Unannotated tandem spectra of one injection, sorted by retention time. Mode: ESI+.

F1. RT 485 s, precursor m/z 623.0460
309.956 5.2%
331.953 14.6%
351.961 8.9%
354.939 5.9%
371.969 5.7%
393.972 19.2%
413.974 16.0%
415.973 15.2%
455.988 19.5%
457.985 7.7%
475.993 15.5%
477.991 45.8%
478.984 6.3%
540.005 100.0%
541.009 12.3%
558.017 34.0%
559.022 7.5%

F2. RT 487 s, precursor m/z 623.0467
125.992 5.0%
289.943 8.7%
329.960 4.4%
331.953 6.2%
351.959 6.8%
353.956 4.5%
393.970 22.2%
413.977 13.4%
415.970 11.8%
455.987 15.6%
457.982 7.0%
475.993 23.1%
477.988 41.2%
478.992 5.7%
540.005 100.0%
541.008 10.4%
558.014 29.8%

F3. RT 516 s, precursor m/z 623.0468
289.945 5.2%
291.941 6.7%
311.946 5.5%
331.953 14.0%
351.959 8.6%
393.971 25.8%
413.976 7.8%
414.964 5.3%
415.973 12.6%
455.989 12.3%
457.986 7.7%
475.994 24.2%
477.990 40.0%
540.005 100.0%
541.007 7.1%
558.015 28.3%
559.018 5.0%
602.016 5.1%

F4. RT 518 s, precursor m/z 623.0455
125.991 4.0%
290.928 4.8%
311.943 3.6%
331.953 4.6%
351.960 5.0%
393.971 14.7%
413.976 6.8%
414.970 4.2%
415.976 7.5%
455.989 17.2%
457.982 4.6%
475.994 14.9%
477.988 26.8%
478.986 4.9%
485.362 3.7%
540.007 100.0%
541.024 5.9%
558.017 20.3%

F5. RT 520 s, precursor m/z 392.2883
71.085 3.1%
81.068 2.5%
83.085 2.5%
92.049 3.4%
95.086 9.8%
108.044 15.8%
109.100 2.7%
110.059 12.7%
136.039 100.0%
137.043 5.3%
138.051 4.0%
154.050 5.7%
220.095 2.5%
234.114 2.5%
239.239 2.7%
276.156 2.5%
374.264 6.4%
375.271 2.4%

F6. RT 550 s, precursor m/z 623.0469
269.936 5.1%
289.943 6.9%
331.958 5.8%
351.966 7.1%
393.970 22.6%
413.976 11.5%
414.973 6.3%
415.968 10.2%
455.988 12.4%
457.983 6.0%
475.993 24.8%
477.990 39.1%
478.989 6.0%
540.007 100.0%
541.007 10.0%
558.016 30.5%

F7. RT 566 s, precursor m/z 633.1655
75.981 42.6%
123.041 100.0%
191.180 42.6%
197.079 61.5%
217.084 43.2%
230.989 41.9%
429.383 54.1%
499.369 50.7%
502.398 39.2%
531.401 38.5%
631.494 58.8%
631.542 40.5%

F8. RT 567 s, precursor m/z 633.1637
90.978 39.1%
95.084 36.9%
158.962 46.4%
195.098 38.0%
225.115 35.8%
226.953 100.0%
253.110 36.3%
260.895 39.7%
353.199 32.4%
362.858 48.0%
425.241 38.0%

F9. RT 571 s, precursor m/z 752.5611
90.976 39.0%
123.040 45.1%
137.057 35.9%
153.053 44.1%
197.077 39.5%
209.077 100.0%
211.091 34.9%
216.920 46.7%
223.087 39.5%
226.949 75.4%
237.112 30.3%
241.119 31.8%
251.126 44.6%
253.103 42.1%
255.116 54.4%
277.180 48.2%
335.220 38.5%
409.216 41.6%

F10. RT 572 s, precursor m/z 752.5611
115.074 50.0%
123.039 88.8%
124.046 47.4%
137.055 65.8%
181.082 48.7%
226.947 100.0%
237.119 64.5%
251.093 38.1%
277.139 52.0%
379.140 39.5%
423.190 42.1%
551.254 44.1%

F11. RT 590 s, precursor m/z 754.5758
123.040 52.5%
137.056 79.6%
165.088 35.2%
181.081 50.6%
207.101 55.6%
216.926 61.7%
235.130 37.0%
237.108 100.0%
242.941 39.5%
271.114 43.2%
283.152 38.3%
295.145 40.1%
305.134 55.6%
351.176 48.1%
371.163 38.9%
381.195 37.0%
411.199 39.5%
416.872 45.7%

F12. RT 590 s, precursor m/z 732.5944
76.045 4.1%
123.040 8.2%
137.057 4.3%
158.965 3.7%
164.077 5.6%
215.179 5.1%
226.949 5.4%
229.155 4.3%
266.175 4.5%
283.272 4.0%
295.151 4.2%
311.144 4.3%
339.269 25.0%
340.267 4.3%
414.299 100.0%
415.301 34.9%
416.301 5.4%
729.394 6.1%

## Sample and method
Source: Homo sapiens
Acquired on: maXis
Run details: clinical group: Crohn's disease; material: feces
Title: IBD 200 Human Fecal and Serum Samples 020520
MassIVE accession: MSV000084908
